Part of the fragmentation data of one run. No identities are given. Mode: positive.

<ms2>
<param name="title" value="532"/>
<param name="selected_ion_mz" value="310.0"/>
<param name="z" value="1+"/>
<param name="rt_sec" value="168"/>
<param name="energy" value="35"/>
<mz>281.9 246.1 267.9 244.0 204.0 202.0 247.2 245.2 208.2 209.3 177.1</mz>
<I>100 51 48 27 17 10 7 7 6 6 4</I>
</ms2>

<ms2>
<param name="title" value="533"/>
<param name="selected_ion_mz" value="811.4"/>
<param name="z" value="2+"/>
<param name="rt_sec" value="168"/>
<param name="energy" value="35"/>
<mz>737.0 680.6 736.4 680.0 666.1 788.2 1165.6 1164.6 722.7 737.9 1066.6 1222.7 1166.5 666.9 1221.5 794.1 802.2 728.1 793.4 789.0 1065.4 723.4</mz>
<I>100 46 40 24 18 17 16 13 11 9 9 8 7 6 5 5 5 5 5 4 4 4</I>
</ms2>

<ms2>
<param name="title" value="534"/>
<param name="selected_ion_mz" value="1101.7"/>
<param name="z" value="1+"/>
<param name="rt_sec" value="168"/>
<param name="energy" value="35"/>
<mz>665.3 1083.6 647.3 485.3 1043.5 486.3 892.4 607.3 339.4 891.4 970.5 745.3</mz>
<I>100 29 25 16 13 10 8 8 8 6 6 4</I>
</ms2>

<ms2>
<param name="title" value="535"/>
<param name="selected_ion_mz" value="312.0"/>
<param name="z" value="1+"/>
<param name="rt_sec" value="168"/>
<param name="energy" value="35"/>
<mz>284.0 246.1 270.0 248.0 203.9 247.0 283.1 206.1 210.1 269.1 177.0 211.1 245.2 209.1</mz>
<I>100 58 45 30 20 14 13 10 6 6 5 5 4 4</I>
</ms2>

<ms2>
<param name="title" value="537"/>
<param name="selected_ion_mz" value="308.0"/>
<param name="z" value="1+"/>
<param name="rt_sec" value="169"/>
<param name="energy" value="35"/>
<mz>280.0 244.0 266.0 202.0 245.1 209.2 175.0 208.1</mz>
<I>100 86 53 26 14 10 8 7</I>
</ms2>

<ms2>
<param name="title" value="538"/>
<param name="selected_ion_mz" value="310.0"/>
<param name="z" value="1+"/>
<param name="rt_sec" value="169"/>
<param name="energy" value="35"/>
<mz>282.0 246.1 268.0 244.0 204.0 202.0 245.2 247.2 209.1 177.1</mz>
<I>100 51 51 27 18 9 8 7 7 4</I>
</ms2>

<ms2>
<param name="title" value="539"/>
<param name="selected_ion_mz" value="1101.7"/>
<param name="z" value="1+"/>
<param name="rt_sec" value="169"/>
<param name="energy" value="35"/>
<mz>665.2 1083.5 647.3 1043.5 485.3 607.3 892.4 486.3 891.4 339.2 970.6 988.4 632.2</mz>
<I>100 37 34 24 19 14 8 8 8 7 6 6 6</I>
</ms2>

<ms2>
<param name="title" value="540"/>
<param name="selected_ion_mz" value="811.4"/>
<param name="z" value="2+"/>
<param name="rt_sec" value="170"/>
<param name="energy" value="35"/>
<mz>736.8 680.4 737.5 788.5 1165.4 666.4 722.7 1222.6 793.7 1066.5 723.4 1164.5 728.5 1223.7 995.6 1067.6 994.8 1166.6</mz>
<I>100 77 43 32 21 19 14 12 10 9 9 9 7 6 5 4 4 4</I>
</ms2>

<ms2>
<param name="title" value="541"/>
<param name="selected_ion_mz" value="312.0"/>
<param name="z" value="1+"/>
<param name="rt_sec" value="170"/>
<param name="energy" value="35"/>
<mz>284.0 246.1 269.9 248.1 203.9 283.3 247.2 206.1 211.1 249.2 177.1 210.1 245.2 269.1 242.0</mz>
<I>100 61 61 33 23 18 16 10 8 8 7 6 5 5 4</I>
</ms2>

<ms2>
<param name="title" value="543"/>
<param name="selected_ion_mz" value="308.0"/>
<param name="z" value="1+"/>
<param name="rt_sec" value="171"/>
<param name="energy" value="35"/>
<mz>280.0 244.0 266.0 202.0 245.1 209.1 175.0 208.1</mz>
<I>100 81 56 28 12 9 9 8</I>
</ms2>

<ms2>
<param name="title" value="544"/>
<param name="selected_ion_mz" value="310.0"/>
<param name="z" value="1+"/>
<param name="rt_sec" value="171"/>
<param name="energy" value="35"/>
<mz>282.0 268.0 246.0 244.0 204.0 245.2 202.0 247.2 209.2 281.4 177.0 208.1</mz>
<I>100 53 53 27 20 11 8 8 7 6 5 5</I>
</ms2>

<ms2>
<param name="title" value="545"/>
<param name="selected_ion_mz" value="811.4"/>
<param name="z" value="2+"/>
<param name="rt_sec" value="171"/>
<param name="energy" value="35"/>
<mz>737.0 736.3 680.1 788.2 1164.5 1165.6 722.7 681.0 666.5 793.2 1221.6 1065.4 1222.6 794.1 1066.5 789.0 665.8 801.9 728.0 723.6 994.5 737.9</mz>
<I>100 69 67 26 22 18 18 16 13 9 9 9 8 8 8 7 7 6 5 5 5 5</I>
</ms2>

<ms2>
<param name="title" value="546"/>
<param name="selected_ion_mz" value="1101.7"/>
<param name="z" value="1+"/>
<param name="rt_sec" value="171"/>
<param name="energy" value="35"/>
<mz>665.2 647.3 1083.6 485.4 1043.5 486.4 607.3 892.3 339.2 970.5 988.4 891.5</mz>
<I>100 29 24 20 16 8 7 6 6 6 6 6</I>
</ms2>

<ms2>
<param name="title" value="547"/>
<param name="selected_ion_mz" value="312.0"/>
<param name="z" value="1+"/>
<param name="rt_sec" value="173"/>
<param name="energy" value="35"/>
<mz>284.1 269.9 246.1 248.0 204.0 247.1 283.2 206.1 177.1 211.1 210.2</mz>
<I>100 62 59 28 22 12 10 8 8 7 6</I>
</ms2>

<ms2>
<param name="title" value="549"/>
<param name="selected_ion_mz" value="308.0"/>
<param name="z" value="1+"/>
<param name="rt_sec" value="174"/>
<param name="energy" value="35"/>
<mz>280.0 244.1 266.0 202.0 245.1 209.1 175.0 208.1</mz>
<I>100 82 50 30 13 9 9 6</I>
</ms2>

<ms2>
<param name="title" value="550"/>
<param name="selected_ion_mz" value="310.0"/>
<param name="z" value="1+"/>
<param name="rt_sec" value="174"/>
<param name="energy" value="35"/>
<mz>282.0 246.0 268.0 244.0 204.0 245.3 202.1 247.1 209.1 177.1 208.0</mz>
<I>100 50 50 25 21 8 8 7 7 5 5</I>
</ms2>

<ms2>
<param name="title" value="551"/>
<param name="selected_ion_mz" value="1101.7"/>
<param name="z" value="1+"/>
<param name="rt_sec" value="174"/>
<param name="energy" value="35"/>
<mz>665.2 1083.6 647.3 1043.5 485.3 607.3 892.4 970.5 486.3 339.2 891.3 504.3</mz>
<I>100 30 25 19 18 8 7 7 6 6 5 4</I>
</ms2>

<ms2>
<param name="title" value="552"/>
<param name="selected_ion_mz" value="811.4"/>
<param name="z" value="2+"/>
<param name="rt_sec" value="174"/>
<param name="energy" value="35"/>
<mz>736.8 680.2 737.4 788.5 666.3 1165.5 681.0 722.7 1164.4 793.5 1222.5 1066.5 723.5 1221.6 1065.5 995.5 728.2 1166.5</mz>
<I>100 55 31 24 22 16 16 14 9 8 8 7 6 6 5 5 5 5</I>
</ms2>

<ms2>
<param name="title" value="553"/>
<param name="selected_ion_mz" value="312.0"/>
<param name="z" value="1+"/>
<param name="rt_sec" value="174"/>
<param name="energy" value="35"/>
<mz>283.9 246.1 270.0 248.0 203.9 247.1 206.0 211.1 210.1 249.0</mz>
<I>100 55 50 30 15 12 9 7 6 6</I>
</ms2>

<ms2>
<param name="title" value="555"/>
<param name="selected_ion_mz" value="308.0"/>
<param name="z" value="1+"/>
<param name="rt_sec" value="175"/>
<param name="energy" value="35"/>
<mz>280.0 244.1 266.0 202.0 245.1 208.1 209.1 175.1</mz>
<I>100 90 52 27 11 9 8 7</I>
</ms2>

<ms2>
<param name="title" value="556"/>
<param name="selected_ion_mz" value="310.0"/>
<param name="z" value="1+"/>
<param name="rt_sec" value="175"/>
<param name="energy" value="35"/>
<mz>282.0 246.1 267.9 244.1 203.9 202.0 245.1 247.2 280.9 209.1 177.0 208.1</mz>
<I>100 64 59 30 22 9 9 9 6 6 5 4</I>
</ms2>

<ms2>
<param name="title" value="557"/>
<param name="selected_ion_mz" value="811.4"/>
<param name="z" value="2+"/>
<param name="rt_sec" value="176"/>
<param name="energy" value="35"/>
<mz>737.1 736.3 680.5 679.8 788.2 1164.5 722.7 666.1 1165.6 1065.4 1221.6 801.8 793.2 1066.5 794.0 727.7 1222.6 789.0 994.4 308.3 1166.6 728.6</mz>
<I>100 78 45 40 33 23 19 18 16 11 10 8 8 8 7 6 6 6 5 5 5 4</I>
</ms2>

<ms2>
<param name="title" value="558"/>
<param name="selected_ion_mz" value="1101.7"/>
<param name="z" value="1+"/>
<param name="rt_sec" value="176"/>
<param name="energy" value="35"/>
<mz>665.3 1083.6 647.3 1043.3 485.3 607.3 486.3 891.5 892.5 339.3 988.4 632.4</mz>
<I>100 33 31 22 17 10 9 8 7 4 4 4</I>
</ms2>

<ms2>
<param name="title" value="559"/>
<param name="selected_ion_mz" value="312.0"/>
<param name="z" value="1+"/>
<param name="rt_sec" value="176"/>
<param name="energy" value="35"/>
<mz>284.0 246.0 270.0 248.1 204.0 247.1 283.2 205.9 211.1 177.1 210.1 249.1</mz>
<I>100 68 56 35 21 14 13 11 7 6 5 5</I>
</ms2>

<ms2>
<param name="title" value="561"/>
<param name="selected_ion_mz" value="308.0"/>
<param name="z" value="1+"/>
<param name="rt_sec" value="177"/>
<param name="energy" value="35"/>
<mz>280.0 244.1 266.0 202.0 245.1 209.0 175.1 208.0</mz>
<I>100 87 52 27 12 8 7 6</I>
</ms2>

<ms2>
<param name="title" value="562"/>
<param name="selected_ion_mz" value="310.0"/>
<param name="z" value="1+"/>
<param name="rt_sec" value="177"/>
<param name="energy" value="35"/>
<mz>282.0 246.1 268.0 244.1 204.0 245.2 202.0 247.1 209.1 177.2 208.1</mz>
<I>100 62 56 26 20 10 9 8 6 5 4</I>
</ms2>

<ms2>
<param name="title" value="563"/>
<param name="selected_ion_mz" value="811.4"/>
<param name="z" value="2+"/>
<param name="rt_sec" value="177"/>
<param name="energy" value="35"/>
<mz>736.6 680.5 679.9 1164.5 788.1 737.4 1165.5 666.5 793.6 722.9 665.8 1221.6 1065.5 722.3 728.0 801.7 788.9</mz>
<I>100 30 29 17 17 16 11 8 8 8 7 7 7 5 5 5 4</I>
</ms2>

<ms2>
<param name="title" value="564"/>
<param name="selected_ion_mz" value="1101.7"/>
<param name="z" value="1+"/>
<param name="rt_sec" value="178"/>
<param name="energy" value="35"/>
<mz>665.2 647.3 1083.7 1043.4 485.3 607.3 892.2 339.3 486.4 970.6 504.3 891.4</mz>
<I>100 30 26 19 17 8 8 7 6 5 5 5</I>
</ms2>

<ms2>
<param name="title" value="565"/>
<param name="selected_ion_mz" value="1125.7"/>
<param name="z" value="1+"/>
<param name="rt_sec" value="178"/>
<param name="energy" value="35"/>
<mz>1066.6 1067.6 1106.6 1107.6 995.6 996.6</mz>
<I>100 79 22 22 7 6</I>
</ms2>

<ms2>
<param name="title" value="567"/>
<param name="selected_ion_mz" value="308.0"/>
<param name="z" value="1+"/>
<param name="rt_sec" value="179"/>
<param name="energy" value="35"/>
<mz>280.0 244.1 266.0 202.0 245.2 209.1 208.0 175.1 238.0 180.2</mz>
<I>100 91 53 31 13 9 8 8 4 4</I>
</ms2>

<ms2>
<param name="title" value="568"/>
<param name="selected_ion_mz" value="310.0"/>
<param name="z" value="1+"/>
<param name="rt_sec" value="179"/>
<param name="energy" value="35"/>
<mz>282.0 246.1 267.9 244.1 204.0 247.0 202.1 245.1 209.2 208.1 177.0</mz>
<I>100 56 54 28 19 9 9 7 6 5 5</I>
</ms2>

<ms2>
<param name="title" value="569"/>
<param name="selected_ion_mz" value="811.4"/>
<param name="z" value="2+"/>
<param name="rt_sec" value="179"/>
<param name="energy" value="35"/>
<mz>736.6 680.1 737.5 1164.5 788.5 666.1 722.7 1165.5 681.0 1065.5 787.8 1222.5 1066.5 793.3 1221.6 1166.6 794.0 801.7</mz>
<I>100 51 23 16 13 13 12 12 8 6 6 6 5 5 5 5 5 5</I>
</ms2>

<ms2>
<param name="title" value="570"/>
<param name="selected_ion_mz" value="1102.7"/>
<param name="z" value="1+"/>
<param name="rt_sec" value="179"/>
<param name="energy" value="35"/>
<mz>665.2 666.3 647.3 1083.5 1084.5 485.3 486.3 1043.4 648.4 892.4 607.2 1044.4 339.2 988.4 891.4 971.5 608.2 970.5</mz>
<I>100 30 26 24 21 19 15 13 12 10 10 10 6 6 5 5 4 4</I>
</ms2>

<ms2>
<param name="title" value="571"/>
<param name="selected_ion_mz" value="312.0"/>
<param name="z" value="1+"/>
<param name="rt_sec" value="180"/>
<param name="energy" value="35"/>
<mz>284.0 269.9 246.0 248.1 204.0 283.1 247.1 206.0 211.1 210.1 177.0 249.2</mz>
<I>100 57 56 35 22 15 13 10 8 8 7 6</I>
</ms2>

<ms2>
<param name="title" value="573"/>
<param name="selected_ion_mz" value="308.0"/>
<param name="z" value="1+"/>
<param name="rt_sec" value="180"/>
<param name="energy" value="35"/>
<mz>280.0 244.0 265.9 202.1 245.1 209.2 175.0 208.1</mz>
<I>100 86 47 27 11 9 8 8</I>
</ms2>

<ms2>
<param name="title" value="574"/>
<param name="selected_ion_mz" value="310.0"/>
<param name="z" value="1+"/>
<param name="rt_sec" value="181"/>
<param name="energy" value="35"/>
<mz>282.0 246.1 268.0 244.1 204.0 202.0 247.1 245.4 177.1 209.1 208.1</mz>
<I>100 65 59 28 17 11 9 8 7 6 5</I>
</ms2>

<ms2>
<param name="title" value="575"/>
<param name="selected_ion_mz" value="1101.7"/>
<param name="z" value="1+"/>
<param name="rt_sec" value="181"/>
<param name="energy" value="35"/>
<mz>665.2 1083.5 647.4 1043.4 485.3 607.3 892.4 891.4 486.2 970.4 988.4 504.3 745.2 339.1</mz>
<I>100 30 25 21 18 10 6 6 6 6 5 4 4 4</I>
</ms2>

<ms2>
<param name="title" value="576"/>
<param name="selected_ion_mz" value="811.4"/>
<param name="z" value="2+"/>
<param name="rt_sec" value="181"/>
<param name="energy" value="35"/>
<mz>737.0 680.2 736.4 788.5 1165.5 1164.6 666.5 722.8 681.1 794.1 787.9 1066.5 793.2 1221.7 1222.7 665.8 723.5 801.6 1065.5 995.5 1166.5</mz>
<I>100 60 46 22 15 14 14 12 11 7 7 7 6 6 6 6 5 5 5 5 4</I>
</ms2>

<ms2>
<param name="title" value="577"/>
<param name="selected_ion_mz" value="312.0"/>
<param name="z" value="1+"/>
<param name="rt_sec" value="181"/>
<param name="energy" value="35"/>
<mz>284.0 246.1 270.0 248.1 283.2 247.1 204.0 269.2 206.1 177.0 245.2 211.1 210.2 209.1 249.1 282.0</mz>
<I>100 64 48 34 27 21 19 10 10 8 8 7 7 5 4 4</I>
</ms2>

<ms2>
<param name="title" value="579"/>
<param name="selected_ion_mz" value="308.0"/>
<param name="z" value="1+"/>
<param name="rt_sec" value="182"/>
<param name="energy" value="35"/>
<mz>280.0 244.0 265.9 201.9 245.1 175.1 209.1 208.1</mz>
<I>100 76 51 23 10 9 7 6</I>
</ms2>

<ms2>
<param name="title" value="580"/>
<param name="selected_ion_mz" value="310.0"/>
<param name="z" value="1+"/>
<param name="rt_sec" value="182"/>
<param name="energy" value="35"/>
<mz>282.0 246.0 268.0 244.0 204.0 245.2 247.2 202.0 177.1 209.2 208.1</mz>
<I>100 54 47 31 20 9 8 8 6 6 4</I>
</ms2>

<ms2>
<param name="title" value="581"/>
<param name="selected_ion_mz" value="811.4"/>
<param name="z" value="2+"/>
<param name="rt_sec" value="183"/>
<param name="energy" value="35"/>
<mz>736.6 680.1 737.4 788.2 1164.5 1165.6 666.0 681.0 723.0 1065.4 793.6 722.4 802.1 1221.7 1066.5 789.0 1222.6</mz>
<I>100 46 19 16 15 13 10 10 8 6 6 5 5 5 4 4 4</I>
</ms2>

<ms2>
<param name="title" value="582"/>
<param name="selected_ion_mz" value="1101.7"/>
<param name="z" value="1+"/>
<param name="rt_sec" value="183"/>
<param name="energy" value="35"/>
<mz>665.3 647.3 1043.3 1083.7 485.3 486.3 607.3 891.3 504.1 988.4 970.5 339.2 1083.1 391.4 892.4</mz>
<I>100 23 23 22 16 8 8 6 6 6 6 5 5 4 4</I>
</ms2>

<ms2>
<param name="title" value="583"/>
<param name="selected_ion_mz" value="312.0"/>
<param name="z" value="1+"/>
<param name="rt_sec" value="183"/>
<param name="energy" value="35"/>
<mz>284.0 269.9 246.0 248.1 204.0 206.0 247.1 177.1 211.2 249.1</mz>
<I>100 52 51 33 19 11 9 8 5 5</I>
</ms2>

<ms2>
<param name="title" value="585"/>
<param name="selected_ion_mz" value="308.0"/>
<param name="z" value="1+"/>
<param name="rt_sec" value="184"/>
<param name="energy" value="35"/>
<mz>280.0 244.0 265.9 202.1 245.1 209.1 175.1 208.2</mz>
<I>100 92 56 30 16 9 9 7</I>
</ms2>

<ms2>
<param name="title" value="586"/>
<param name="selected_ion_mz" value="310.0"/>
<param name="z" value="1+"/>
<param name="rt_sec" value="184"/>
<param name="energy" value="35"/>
<mz>282.0 246.1 268.0 244.1 204.0 245.3 202.0 247.2 281.2 177.1 208.1 209.0</mz>
<I>100 55 54 29 20 12 11 8 8 6 5 5</I>
</ms2>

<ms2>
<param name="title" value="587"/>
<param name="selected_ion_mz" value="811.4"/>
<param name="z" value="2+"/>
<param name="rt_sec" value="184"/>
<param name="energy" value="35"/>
<mz>736.7 680.3 737.4 788.2 1165.6 723.0 1164.6 666.2 793.5 1065.5 1222.6 1166.5 722.3 1221.6 788.9 1066.5 727.8 681.5 801.8</mz>
<I>100 62 30 19 16 15 13 13 11 7 7 6 6 6 6 5 4 4 4</I>
</ms2>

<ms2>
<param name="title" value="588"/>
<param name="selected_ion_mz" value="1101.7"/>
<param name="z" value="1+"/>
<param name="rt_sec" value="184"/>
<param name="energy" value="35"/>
<mz>665.2 647.3 1083.7 1043.5 485.3 607.3 486.2 891.4 1083.1 892.5 598.3 970.6 988.4 339.1 391.2</mz>
<I>100 28 23 17 15 11 9 7 7 5 5 5 5 4 4</I>
</ms2>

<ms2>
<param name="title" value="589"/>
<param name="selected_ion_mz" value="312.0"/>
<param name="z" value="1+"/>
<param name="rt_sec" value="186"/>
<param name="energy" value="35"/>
<mz>284.1 246.0 270.0 248.1 204.1 247.1 283.2 206.1 177.0 210.2 211.2 249.1</mz>
<I>100 65 53 29 18 10 10 9 6 5 4 4</I>
</ms2>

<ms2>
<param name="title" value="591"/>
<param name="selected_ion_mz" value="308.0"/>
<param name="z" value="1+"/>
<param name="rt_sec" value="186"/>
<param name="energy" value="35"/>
<mz>280.0 244.1 265.9 202.0 245.1 209.1 175.0 208.1</mz>
<I>100 88 52 29 13 10 10 8</I>
</ms2>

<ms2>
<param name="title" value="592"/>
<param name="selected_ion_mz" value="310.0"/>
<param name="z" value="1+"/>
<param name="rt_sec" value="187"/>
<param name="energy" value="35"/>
<mz>282.0 246.1 268.0 244.1 204.0 247.2 245.2 202.0 177.1 209.0 208.1</mz>
<I>100 60 53 29 21 10 7 7 5 5 5</I>
</ms2>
